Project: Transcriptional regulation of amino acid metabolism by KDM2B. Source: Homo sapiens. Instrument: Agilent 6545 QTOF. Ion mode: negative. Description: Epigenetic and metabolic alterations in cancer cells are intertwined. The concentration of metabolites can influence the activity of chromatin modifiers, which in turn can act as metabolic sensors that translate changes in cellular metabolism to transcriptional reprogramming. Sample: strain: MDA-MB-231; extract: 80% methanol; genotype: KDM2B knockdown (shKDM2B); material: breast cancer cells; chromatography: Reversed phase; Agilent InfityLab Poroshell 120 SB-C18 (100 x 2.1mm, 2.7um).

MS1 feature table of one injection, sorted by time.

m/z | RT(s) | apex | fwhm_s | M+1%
360.0721 | 1117 | 4.1e4 | 30 | -
295.0603 | 1117 | 1.1e5 | 32 | -
180.9880 | 1117 | 1.0e5 | 39 | -
315.0275 | 1117 | 5.2e4 | 79 | -
139.0000 | 1117 | 4.0e4 | 38 | -
264.0366 | 1118 | 3.2e5 | 74 | -
202.0185 | 1118 | 3.0e5 | 36 | -
289.0732 | 1118 | 2.8e5 | 31 | -
265.0325 | 1118 | 2.8e5 | 56 | -
318.0676 | 1118 | 2.0e5 | 39 | -
145.0280 | 1118 | 1.9e5 | 28 | -
165.0374 | 1118 | 1.7e5 | 62 | -
162.0422 | 1118 | 1.0e5 | 35 | -
381.2311 | 1118 | 7.9e4 | 8 | -
152.9992 | 1118 | 5.7e4 | 20 | -
126.9999 | 1118 | 5.4e4 | 67 | -
252.9936 | 1118 | 5.4e4 | 34 | -
302.0502 | 1118 | 4.4e4 | 30 | -
339.2002 | 1119 | 2.4e5 | 13 | -
164.0409 | 1119 | 9.3e4 | 52 | -
154.9914 | 1119 | 4.3e4 | 36 | -
344.0643 | 1119 | 4.0e4 | 37 | -
118.0351 | 1120 | 2.7e5 | 42 | -
103.0230 | 1120 | 1.2e5 | 41 | -
292.0314 | 1120 | 8.7e4 | 22 | -
384.9937 | 1120 | 3.8e4 | 11 | -
230.0538 | 1121 | 2.6e5 | 42 | -
285.0009 | 1121 | 7.9e4 | 48 | -
185.0060 | 1121 | 7.2e4 | 89 | -
324.0557 | 1121 | 3.8e4 | 32 | -
187.0425 | 1122 | 1.6e5 | 39 | -
160.0266 | 1122 | 6.6e4 | 26 | -
248.5813 | 1122 | 4.8e4 | 15 | -
340.2032 | 1122 | 4.7e4 | 11 | -
157.0147 | 1122 | 2.4e5 | 38 | -
163.0045 | 1122 | 2.0e5 | 29 | -
133.0107 | 1122 | 1.7e5 | 40 | -
207.0458 | 1122 | 1.5e5 | 42 | -
293.0686 | 1122 | 9.7e4 | 30 | -
222.0243 | 1122 | 9.0e4 | 34 | -
252.9671 | 1122 | 6.2e4 | 14 | -
371.0572 | 1123 | 5.3e4 | 21 | -
149.0228 | 1124 | 2.5e5 | 43 | -
294.0644 | 1124 | 1.5e5 | 35 | -
144.0317 | 1124 | 1.5e5 | 36 | -
208.0448 | 1124 | 4.9e4 | 21 | -
174.8279 | 1124 | 4.1e4 | 22 | -
148.0266 | 1124 | 1.9e5 | 37 | -
135.0066 | 1124 | 4.2e4 | 18 | -
321.0569 | 1125 | 3.4e5 | 42 | -
250.0569 | 1125 | 3.3e5 | 36 | -
173.0269 | 1125 | 2.4e5 | 25 | -
363.0720 | 1125 | 7.7e4 | 23 | -
351.0478 | 1125 | 6.8e4 | 27 | -
364.0679 | 1125 | 6.1e4 | 38 | -
375.0519 | 1125 | 4.0e4 | 11 | -
280.0482 | 1126 | 2.9e5 | 39 | -
251.0537 | 1126 | 2.6e5 | 35 | -
170.8321 | 1126 | 1.9e5 | 30 | -
168.8351 | 1126 | 1.2e5 | 37 | -
346.0566 | 1126 | 1.1e5 | 40 | -
201.0219 | 1126 | 1.0e5 | 37 | -
172.8291 | 1126 | 8.8e4 | 29 | -
296.6169 | 1126 | 5.8e4 | 17 | 33
372.0536 | 1126 | 4.0e4 | 29 | -
193.0295 | 1127 | 2.1e5 | 32 | -
251.9685 | 1127 | 9.1e4 | 18 | -
345.0608 | 1127 | 8.5e4 | 33 | -
137.0050 | 1127 | 4.6e4 | 33 | -
332.0413 | 1127 | 1.4e5 | 41 | -
350.0515 | 1127 | 1.2e5 | 42 | -
129.0196 | 1127 | 1.1e5 | 38 | -
281.0449 | 1128 | 1.9e5 | 39 | -
196.9847 | 1128 | 5.8e4 | 39 | -
266.0174 | 1128 | 3.7e4 | 30 | -
330.0485 | 1128 | 6.5e4 | 28 | -
400.0522 | 1128 | 3.7e4 | 24 | -
178.0171 | 1129 | 3.3e5 | 38 | -
192.0332 | 1129 | 1.9e5 | 36 | -
132.0127 | 1129 | 1.0e5 | 42 | -
357.0412 | 1129 | 3.7e4 | 21 | -
215.0417 | 1130 | 6.7e4 | 45 | -
160.0265 | 1130 | 5.3e4 | 11 | -
349.0554 | 1131 | 1.1e5 | 42 | -
194.0295 | 1131 | 1.0e5 | 30 | -
239.0331 | 1131 | 5.2e4 | 7 | -
347.0526 | 1131 | 4.4e4 | 12 | -
402.0442 | 1131 | 4.3e4 | 33 | -
259.0493 | 1132 | 1.6e5 | 23 | -
331.0448 | 1132 | 1.1e5 | 37 | -
303.0555 | 1132 | 1.0e5 | 39 | -
195.0256 | 1132 | 9.4e4 | 16 | -
415.0645 | 1132 | 4.0e4 | 21 | -
279.0530 | 1132 | 1.6e5 | 30 | -
110.9838 | 1132 | 4.2e4 | 17 | -
107.0132 | 1132 | 3.9e4 | 17 | -
142.9895 | 1133 | 1.3e5 | 50 | -
288.0339 | 1133 | 8.8e4 | 28 | -
238.0365 | 1133 | 5.8e4 | 35 | -
348.0591 | 1133 | 5.6e4 | 31 | -
141.9932 | 1134 | 6.9e4 | 47 | -
401.0488 | 1134 | 4.8e4 | 24 | -
416.0603 | 1134 | 3.9e4 | 33 | -
134.8636 | 1135 | 4.2e4 | 24 | -
132.8665 | 1138 | 6.0e4 | 45 | -
238.9962 | 1138 | 5.1e4 | 30 | -
293.0446 | 1139 | 7.4e4 | 27 | -
358.0379 | 1139 | 4.1e4 | 33 | -
117.0179 | 1140 | 2.1e5 | 54 | -
287.0386 | 1140 | 5.9e4 | 29 | -
524.9288 | 1140 | 4.1e4 | 23 | -
292.0490 | 1142 | 1.1e5 | 36 | -
547.9565 | 1142 | 3.8e4 | 28 | -
222.9838 | 1143 | 7.6e4 | 29 | -
333.0369 | 1143 | 5.2e4 | 15 | -
170.9899 | 1144 | 6.8e4 | 54 | -
231.9311 | 1144 | 1.2e5 | 73 | -
590.9274 | 1146 | 4.2e4 | 37 | -
426.0222 | 1153 | 1.3e5 | 41 | -
247.0453 | 1157 | 6.6e4 | 12 | -
164.9263 | 1159 | 9.4e4 | 63 | -
101.0229 | 1160 | 8.8e4 | 38 | -
176.9351 | 1161 | 9.7e4 | 7 | -
403.5551 | 1161 | 5.8e4 | 35 | -
402.9942 | 1163 | 6.8e4 | 50 | -
382.5505 | 1163 | 9.2e4 | 37 | -
178.9768 | 1164 | 5.5e4 | 42 | -
209.0276 | 1164 | 4.5e4 | 63 | -
138.9836 | 1165 | 5.0e4 | 63 | -
234.0255 | 1166 | 9.1e4 | 44 | -
221.9460 | 1166 | 5.9e4 | 34 | -
248.0411 | 1166 | 8.0e4 | 18 | -
604.9051 | 1166 | 4.3e4 | 95 | -
235.0218 | 1170 | 7.6e4 | 42 | -
442.0178 | 1170 | 5.9e4 | 64 | -
189.0179 | 1171 | 5.7e4 | 32 | -
188.0216 | 1172 | 4.9e4 | 43 | -
206.9719 | 1174 | 3.9e4 | 26 | -
233.0296 | 1177 | 3.9e4 | 29 | -
163.0408 | 1182 | 1.1e5 | 85 | -
170.9899 | 1184 | 3.7e4 | 3 | -
567.9148 | 1187 | 1.3e5 | 107 | -
188.9809 | 1187 | 4.3e4 | 5 | -
196.0345 | 1187 | 3.7e4 | 84 | -
98.9543 | 1188 | 1.4e5 | 57 | -
506.9911 | 1189 | 4.9e4 | 139 | -
165.0201 | 1190 | 1.4e5 | 126 | -
135.0093 | 1198 | 4.3e4 | 65 | -
164.0236 | 1198 | 3.6e4 | 56 | -
188.9064 | 1207 | 3.8e4 | 284 | -
521.9841 | 1211 | 8.7e4 | 143 | -
174.0080 | 1215 | 7.3e4 | 52 | -
147.0096 | 1217 | 1.3e5 | 14 | -
146.9373 | 1234 | 1.1e5 | 7 | -
174.0080 | 1246 | 7.2e4 | 54 | -
147.0096 | 1250 | 1.3e5 | 40 | -
147.0096 | 1284 | 1.3e5 | 20 | -
207.9306 | 1295 | 1.0e5 | 241 | -
174.0080 | 1298 | 6.5e4 | 6 | -
162.9850 | 1303 | 5.4e4 | 4 | -
163.0409 | 1306 | 5.4e4 | 10 | -
162.9849 | 1316 | 5.8e4 | 5 | -
165.0201 | 1333 | 7.6e4 | 13 | -
164.9263 | 1338 | 7.9e4 | 4 | -
165.0199 | 1341 | 7.1e4 | 7 | -
164.9263 | 1347 | 7.1e4 | 14 | -
164.9263 | 1360 | 7.0e4 | 11 | -
165.0201 | 1365 | 6.6e4 | 6 | -
165.0201 | 1372 | 6.7e4 | 3 | -
164.9263 | 1374 | 7.3e4 | 10 | -
93.0063 | 1374 | 3.6e4 | 265 | -
164.9263 | 1401 | 8.0e4 | 151 | -
174.0445 | 1407 | 7.7e4 | 251 | -
237.0033 | 1505 | 3.8e4 | 334 | -
207.9306 | 1527 | 9.3e4 | 226 | -
174.0080 | 1537 | 6.4e4 | 3 | -
174.0445 | 1539 | 6.3e4 | 4 | -
174.0445 | 1545 | 7.0e4 | 4 | -
174.0445 | 1552 | 7.0e4 | 18 | -
174.0445 | 1626 | 7.6e4 | 66 | -
207.9306 | 1673 | 8.8e4 | 12 | -
207.9306 | 1684 | 8.9e4 | 26 | -
207.8361 | 1703 | 9.0e4 | 5 | -
207.8361 | 1720 | 8.5e4 | 11 | -
207.9306 | 1736 | 8.6e4 | 34 | -
207.8361 | 1755 | 8.5e4 | 4 | -
207.9306 | 1767 | 8.6e4 | 12 | -
207.8360 | 1769 | 9.0e4 | 4 | -
207.9306 | 1789 | 8.6e4 | 17 | -
